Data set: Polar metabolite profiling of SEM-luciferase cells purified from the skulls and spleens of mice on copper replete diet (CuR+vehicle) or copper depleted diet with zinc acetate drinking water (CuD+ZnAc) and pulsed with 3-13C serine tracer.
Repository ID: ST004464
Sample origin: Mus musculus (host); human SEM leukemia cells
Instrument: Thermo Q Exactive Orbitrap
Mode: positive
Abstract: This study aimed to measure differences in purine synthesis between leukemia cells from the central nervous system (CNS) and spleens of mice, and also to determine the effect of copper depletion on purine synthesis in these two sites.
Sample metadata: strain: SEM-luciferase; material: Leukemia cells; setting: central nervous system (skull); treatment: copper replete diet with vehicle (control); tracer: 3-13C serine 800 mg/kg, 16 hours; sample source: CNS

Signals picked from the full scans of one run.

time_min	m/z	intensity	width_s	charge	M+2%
8.47	365.086	3.3e5	13	-	-
8.47	332.503	2.9e5	5	-	-
8.47	115.050	2.7e5	17	-	-
8.47	178.122	2.2e5	7	-	-
8.48	395.002	1.0e6	5	-	-
8.48	413.975	9.5e5	6	-	-
8.48	290.077	9.4e5	10	-	-
8.48	393.083	9.1e5	13	-	-
8.48	383.019	7.4e5	11	-	-
8.48	649.431	6.8e5	43	-	-
8.48	199.020	6.7e5	11	-	-
8.48	342.087	5.7e5	17	-	-
8.48	86.060	5.2e5	6	-	-
8.48	538.010	4.3e5	11	-	-
8.48	204.132	4.2e5	9	-	-
8.48	348.073	4.2e5	6	-	-
8.48	437.066	3.5e5	17	-	-
8.48	377.010	2.4e5	11	-	-
8.50	88.039	1.4e6	9	-	-
8.50	464.986	1.3e6	5	-	-
8.50	235.088	1.1e6	15	-	-
8.50	168.043	1.1e6	13	-	-
8.50	308.086	6.8e5	7	-	-
8.50	270.002	6.1e5	5	-	-
8.50	104.111	5.9e5	21	-	-
8.50	425.021	5.0e5	26	-	-
8.50	104.078	4.9e5	33	-	-
8.50	263.079	3.9e5	7	-	-
8.50	245.070	3.9e5	6	-	-
8.50	244.159	3.3e5	9	-	-
8.50	159.028	3.1e5	18	-	-
8.50	111.074	2.1e5	5	-	-
8.52	567.016	1.3e6	7	-	-
8.52	339.984	1.3e6	6	-	-
8.52	522.019	1.1e6	8	-	-
8.52	258.512	9.2e5	7	-	-
8.52	247.086	8.4e5	8	-	-
8.52	372.026	6.8e5	5	-	-
8.52	632.057	6.3e5	7	-	-
8.52	155.042	4.2e5	6	-	-
8.52	532.350	3.8e5	16	-	-
8.52	73.273	3.4e5	5	-	-
8.52	198.075	2.8e5	8	-	-
8.52	227.099	2.7e5	13	-	-
8.52	428.011	2.7e5	7	-	-
8.52	239.144	2.6e5	10	-	-
8.52	71.939	1.7e5	6	-	-
8.54	683.075	7.7e5	7	-	-
8.54	706.056	4.9e5	5	-	-
8.54	475.001	4.2e5	10	-	-
8.54	250.086	3.8e5	14	-	-
8.54	256.087	3.7e5	10	-	-
8.56	511.036	1.4e6	9	-	-
8.56	148.010	1.0e6	7	-	-
8.56	676.023	9.8e5	8	-	-
8.56	441.058	9.2e5	14	-	-
8.56	460.026	6.1e5	7	-	-
8.56	87.044	4.4e5	10	-	-
8.56	523.070	4.1e5	6	-	-
8.56	367.983	3.8e5	6	-	-
8.58	463.072	1.3e6	6	-	-
8.58	130.045	1.1e6	6	-	-
8.58	508.077	4.6e5	9	-	-
8.58	80.049	3.5e5	19	-	-
8.60	150.066	1.3e6	15	-	-
8.60	683.030	1.2e6	7	-	-
8.60	442.053	8.0e5	9	-	-
8.60	680.019	7.5e5	10	-	-
8.60	130.089	6.1e5	15	-	-
8.60	726.983	5.3e5	7	-	-
8.60	477.084	5.2e5	6	-	-
8.60	496.034	4.8e5	7	-	-
8.60	73.452	4.8e5	5	-	-
8.60	115.122	3.7e5	19	-	-
8.62	130.053	1.4e6	16	-	-
8.62	287.045	8.5e5	15	-	-
8.62	497.038	8.2e5	16	-	-
8.62	362.022	6.1e5	7	-	-
8.62	75.031	2.6e5	13	-	-
8.64	625.116	1.0e6	9	-	-
8.64	328.067	7.5e5	16	-	-
8.64	770.087	7.3e5	9	-	-
8.64	295.102	7.1e5	9	-	-
8.64	136.063	6.6e5	15	-	-
8.64	665.041	6.4e5	6	-	-
8.64	333.046	6.4e5	8	-	-
8.64	484.072	5.4e5	14	-	-
8.64	104.078	4.0e5	9	-	-
8.66	623.113	1.3e6	9	-	-
8.66	844.118	1.2e6	8	-	-
8.66	118.061	1.1e6	16	-	-
8.66	587.101	9.8e5	10	-	-
8.66	335.023	8.9e5	17	-	-
8.66	529.053	8.4e5	7	-	-
8.66	518.069	6.7e5	10	-	-
8.66	460.060	5.7e5	9	-	-
8.66	130.010	5.3e5	14	-	-
8.66	356.055	4.7e5	26	-	-
8.66	351.016	4.2e5	6	-	-
8.66	630.096	3.3e5	10	-	-
8.68	828.140	1.2e6	10	1	-
8.68	390.062	1.2e6	13	-	-
8.68	156.041	1.0e6	15	-	-
8.68	172.060	7.3e5	13	-	-
8.68	91.714	4.9e5	31	-	-
8.69	148.047	1.4e6	5	-	-
8.69	520.081	1.1e6	13	-	-
8.69	184.056	9.7e5	10	-	-
8.69	148.073	8.7e5	15	-	-
8.71	629.093	1.1e6	10	-	-
8.71	91.713	4.9e5	35	-	-
8.71	664.427	4.5e5	6	-	-
8.71	71.073	3.6e5	16	-	-
8.73	85.028	1.3e6	15	-	-
8.73	331.055	1.2e6	15	-	-
8.73	140.126	1.0e6	13	-	-
8.73	384.095	8.7e5	17	-	-
8.73	86.096	6.2e5	17	-	-
8.73	133.079	4.4e5	18	-	-
8.73	130.090	3.8e5	9	-	-
8.75	148.082	8.6e5	15	-	-
8.75	671.080	6.5e5	7	-	-
8.75	533.048	6.3e5	10	-	-
8.75	166.026	5.9e5	13	-	-
8.75	80.972	3.3e5	6	-	-
8.77	228.087	1.0e6	37	-	-
8.77	548.107	9.3e5	10	-	-
8.77	110.056	6.9e5	16	-	-
8.77	150.075	6.3e5	9	-	-
8.77	339.092	6.1e5	9	-	-
8.77	550.048	5.7e5	10	-	-
8.77	353.091	5.3e5	8	-	-
8.77	309.076	4.3e5	15	-	-
8.77	182.164	4.1e5	64	-	-
8.77	378.064	3.7e5	11	-	-
8.79	421.088	1.3e6	10	-	-
8.79	389.101	1.2e6	10	-	-
8.79	729.133	7.9e5	8	-	-
8.79	538.100	6.6e5	16	-	-
8.79	395.139	5.8e5	10	-	-
8.79	270.140	4.3e5	10	-	-
8.81	222.026	1.4e6	17	-	-
8.81	506.107	7.3e5	13	-	-
8.81	74.023	6.4e5	5	-	-
8.81	89.107	2.9e5	11	-	-
8.83	464.053	9.6e5	10	-	-
8.83	184.092	6.2e5	10	-	-
8.83	220.078	5.8e5	7	-	-
8.83	403.008	5.5e5	14	-	-
8.83	167.048	3.7e5	17	-	-
8.83	420.034	3.6e5	8	-	-
8.85	490.133	6.5e5	8	-	-
8.85	350.996	5.2e5	15	-	-
8.87	428.360	4.2e5	13	-	-
8.87	174.075	3.9e5	24	-	-
8.87	269.099	3.2e5	10	-	-
8.88	139.055	1.2e6	16	-	-
8.88	141.065	1.1e6	15	-	-
8.88	835.075	1.1e6	15	-	-
8.88	176.094	1.0e6	9	-	-
8.88	133.097	9.0e5	16	-	-
8.88	359.152	6.7e5	11	-	-
8.88	485.100	6.0e5	9	-	-
8.88	130.097	6.0e5	18	-	-
8.88	813.118	5.1e5	8	-	-
8.88	76.457	5.0e5	14	-	-
8.88	449.090	5.0e5	13	-	-
8.88	391.139	4.4e5	9	-	-
8.88	142.049	4.3e5	17	-	-
8.88	128.070	4.2e5	23	-	-
8.88	438.353	3.8e5	37	-	-
8.88	214.057	3.3e5	13	-	-
8.88	129.065	2.9e5	13	-	-
8.88	76.569	1.9e5	6	-	-
8.90	351.182	8.7e5	7	-	-
8.90	345.089	8.6e5	11	-	-
8.90	819.097	8.2e5	15	-	-
8.90	820.099	7.2e5	11	-	-
8.90	234.151	6.0e5	17	-	-
8.90	76.458	6.0e5	11	-	-
8.90	157.060	5.3e5	11	-	-
8.90	164.091	4.7e5	7	-	-
8.90	280.093	4.6e5	23	-	-
8.90	111.055	4.3e5	16	-	-
8.90	742.074	4.0e5	7	-	-
8.90	172.152	3.4e5	21	-	-
8.90	92.046	3.4e5	7	-	-
8.90	86.060	2.9e5	54	-	-
8.92	158.092	7.7e5	13	-	-
8.92	401.117	6.9e5	18	-	-
8.92	120.101	4.5e5	15	-	-
8.92	72.080	4.4e5	24	-	-
8.92	620.402	4.1e5	55	-	-
8.92	259.052	3.7e5	9	-	-
8.92	377.147	2.6e5	40	-	-
8.92	290.259	2.1e5	11	-	-
8.94	274.061	1.3e6	11	-	-
8.94	806.093	6.3e5	10	-	-
8.94	851.047	4.7e5	6	-	-
8.94	272.164	4.4e5	16	-	-
8.94	317.042	3.4e5	10	-	-
8.94	324.031	3.0e5	19	-	-
8.96	691.104	1.3e6	14	-	-
8.96	542.991	1.1e6	17	-	-
8.96	159.083	1.1e6	8	-	-
8.96	510.034	9.3e5	15	-	-
8.96	184.006	8.5e5	30	-	-
8.96	838.120	7.7e5	10	1	-
8.96	563.088	6.1e5	14	-	-
8.96	532.350	5.1e5	54	-	-
8.96	504.737	4.1e5	16	-	-
8.96	405.175	3.4e5	13	-	-
8.96	246.150	3.0e5	14	-	-
8.96	152.070	2.4e5	9	-	-
8.96	210.194	2.4e5	7	-	-
8.98	376.007	9.4e5	15	-	-
8.98	126.266	4.9e5	15	-	-
8.98	454.093	4.6e5	21	-	-
8.98	505.339	4.0e5	15	-	-
8.98	850.044	3.6e5	8	-	-
9.00	161.080	8.4e5	7	-	-
9.00	340.972	4.9e5	9	-	-
9.00	271.096	4.2e5	29	-	-
9.00	354.320	3.4e5	41	-	-
9.02	272.992	6.1e5	25	-	-
9.02	306.046	5.7e5	13	-	-
9.02	300.081	3.5e5	29	-	-
9.02	281.130	3.5e5	47	-	-
9.02	560.044	3.0e5	15	-	-
9.02	490.146	2.9e5	30	-	-
9.04	307.067	4.6e5	10	-	-
9.04	292.093	2.7e5	9	-	-
9.04	292.104	2.1e5	14	-	-
9.06	378.049	6.2e5	14	-	-
9.06	310.101	6.2e5	19	-	-
9.06	504.031	5.0e5	10	-	-
9.06	241.125	4.5e5	16	-	-
9.06	184.056	4.2e5	13	-	-
9.06	320.060	3.5e5	14	-	-
9.06	139.050	2.7e5	8	-	-
9.08	345.018	1.1e6	7	-	-
9.08	390.968	8.0e5	13	-	-
9.08	530.988	6.8e5	9	-	-
9.08	502.035	6.5e5	16	-	-
9.08	540.040	6.5e5	9	-	-
9.08	298.024	6.2e5	10	-	-
9.08	284.043	5.7e5	14	-	-
9.08	302.052	4.7e5	15	-	-
9.08	677.049	4.4e5	13	-	-
9.08	542.039	3.8e5	9	-	-
9.08	530.073	3.1e5	13	-	-
9.08	482.168	2.4e5	13	-	-
9.08	387.168	1.7e5	7	-	-
9.09	448.022	1.4e6	13	-	-
9.09	854.048	1.0e6	10	-	-
9.09	863.040	9.5e5	10	1	-
9.09	538.043	9.5e5	13	-	-
9.09	392.965	7.1e5	13	-	-
9.09	437.067	5.7e5	18	-	-
9.09	168.157	4.9e5	16	-	-
9.09	394.961	4.3e5	13	-	-
9.09	378.971	4.2e5	10	-	-
9.09	398.060	3.9e5	10	-	-
9.09	328.111	3.7e5	9	-	-
9.09	150.058	3.3e5	31	-	-
9.09	274.989	3.0e5	13	-	-
9.09	479.996	2.7e5	11	-	-
9.09	216.982	2.7e5	10	-	-
9.09	212.162	2.6e5	10	-	-
9.09	552.991	2.5e5	6	-	-
9.09	708.454	2.3e5	6	-	-
9.09	379.009	2.1e5	15	-	-
9.11	184.089	4.6e5	9	-	-
9.11	394.331	3.3e5	75	-	-
9.11	227.180	2.8e5	32	-	-
9.13	472.101	2.9e5	14	-	-
9.13	227.208	2.8e5	15	-	-
9.15	521.995	8.7e5	11	-	-
9.15	376.974	8.7e5	10	-	-
9.15	184.086	6.1e5	21	-	-
9.15	412.367	5.3e5	197	-	-
9.15	410.352	5.2e5	174	-	-
9.15	331.040	5.1e5	13	-	-
9.15	238.087	5.0e5	14	-	-
9.15	309.117	4.7e5	32	-	-
9.15	164.055	4.7e5	14	-	-
9.15	810.568	4.4e5	48	-	-
9.15	321.040	4.2e5	13	-	-
9.15	444.306	4.1e5	57	-	-
9.15	290.018	4.0e5	13	-	-
9.15	784.007	4.0e5	8	-	-
9.15	400.232	3.8e5	34	-	-
9.15	482.375	3.6e5	40	-	-
9.15	263.042	3.0e5	18	-	-
9.15	285.084	2.8e5	19	-	-
9.15	302.007	2.6e5	17	-	-
9.17	269.092	1.2e6	211	-	-
9.17	522.102	9.6e5	10	-	-
9.17	600.015	8.6e5	10	-	-
9.17	782.008	6.5e5	9	-	-
9.17	843.101	4.3e5	10	-	-
9.17	663.419	3.3e5	132	-	-
9.17	155.010	3.2e5	9	-	-
9.17	272.009	2.8e5	19	-	-
9.17	351.134	2.6e5	11	-	-
9.17	192.031	2.6e5	21	-	-
9.17	786.005	2.6e5	6	-	-
9.17	132.101	2.6e5	70	-	-
9.17	723.479	2.5e5	28	-	-
9.17	511.048	2.1e5	9	-	-
9.17	264.032	1.9e5	10	-	-
9.17	106.086	1.6e5	7	-	-
9.19	520.998	3.8e5	9	-	-
9.19	164.073	3.7e5	13	-	-
9.19	104.102	2.8e5	29	-	-
9.19	330.032	2.7e5	14	-	-
9.19	202.179	2.5e5	8	-	-
9.19	264.039	2.3e5	28	-	-
9.19	152.070	2.2e5	9	-	-
9.19	491.060	2.1e5	16	-	-
9.19	853.050	1.9e5	5	-	-
9.21	916.115	6.0e5	11	-	-
9.21	511.064	4.9e5	13	-	-
9.21	858.074	4.6e5	9	-	-
9.21	603.098	4.0e5	13	-	-
9.21	621.998	3.9e5	8	-	-
9.21	829.074	3.7e5	13	-	-
9.21	674.018	3.4e5	8	-	-
9.21	227.063	3.1e5	18	-	-
9.21	643.058	2.9e5	13	-	-
9.21	322.029	2.8e5	9	-	-
9.21	633.049	2.7e5	9	-	-
9.21	532.050	2.4e5	11	-	-
9.21	263.068	2.3e5	26	-	-
9.21	168.068	2.2e5	18	-	-
9.21	110.034	2.1e5	9	-	-
9.23	777.014	1.1e6	13	1	16
9.23	361.035	1.0e6	13	-	-
9.23	371.978	7.6e5	14	-	-
9.23	230.061	7.4e5	30	-	-
9.23	427.980	6.9e5	13	-	-
9.23	497.025	5.3e5	13	-	-
9.23	553.016	3.6e5	10	-	-
9.23	344.211	3.6e5	30	-	-
9.23	518.223	3.4e5	126	-	-
9.23	214.069	2.8e5	24	-	-
9.23	134.081	2.5e5	11	-	-
9.23	426.346	2.4e5	16	-	-
9.23	531.102	2.4e5	10	-	-
9.23	146.044	2.2e5	23	-	-
9.23	150.026	2.1e5	25	-	-
9.23	758.537	1.9e5	30	-	-
9.23	350.310	1.6e5	14	-	-
9.25	766.067	1.3e6	9	1	-
9.25	97.028	1.3e6	15	-	-
9.25	270.093	1.1e6	14	-	-
9.25	472.067	5.0e5	14	-	-
9.25	112.086	2.8e5	13	-	-
9.25	97.026	2.6e5	22	-	-
9.25	296.086	2.4e5	17	-	-
9.25	784.552	2.1e5	14	-	-
9.25	138.091	2.1e5	25	-	-
9.25	313.131	2.0e5	22	-	-
9.25	315.056	1.7e5	7	-	-
9.27	465.963	5.3e5	17	-	-
9.27	774.022	3.1e5	10	-	-
9.27	775.068	2.7e5	7	-	-
9.27	742.055	2.4e5	10	-	-
9.27	813.118	2.1e5	8	-	-
9.27	175.147	2.0e5	8	-	-
9.29	776.015	6.6e5	9	-	-
9.29	508.075	5.2e5	10	-	-
9.29	877.018	4.1e5	10	-	-
9.29	370.980	3.9e5	14	-	-
9.29	663.071	3.4e5	8	1	-
9.29	471.971	3.2e5	7	-	-
9.29	224.073	3.1e5	39	-	-
9.29	917.118	2.8e5	10	-	-
9.29	505.980	2.7e5	16	-	-
9.29	172.071	2.6e5	11	-	-
9.29	370.033	2.5e5	14	-	-
9.29	461.332	2.4e5	23	-	-
9.29	107.008	2.1e5	8	-	-
9.29	762.560	2.0e5	16	-	-
9.29	249.057	2.0e5	17	-	-
9.29	196.060	2.0e5	23	-	-
9.29	204.121	1.9e5	16	-	-
9.29	189.178	1.6e5	21	-	-
9.30	280.127	1.3e6	191	-	-
9.30	213.014	7.7e5	14	-	-
9.30	639.038	6.4e5	9	-	-
9.30	342.053	6.1e5	11	-	-
9.30	131.162	5.8e5	144	-	-
9.30	393.083	4.2e5	21	-	-
9.30	649.044	3.5e5	9	-	-
9.30	570.423	2.7e5	10	-	-
9.30	98.096	2.5e5	33	-	-
9.30	113.034	2.5e5	8	-	-
9.30	209.152	2.2e5	18	-	-
9.30	144.157	2.2e5	6	-	-
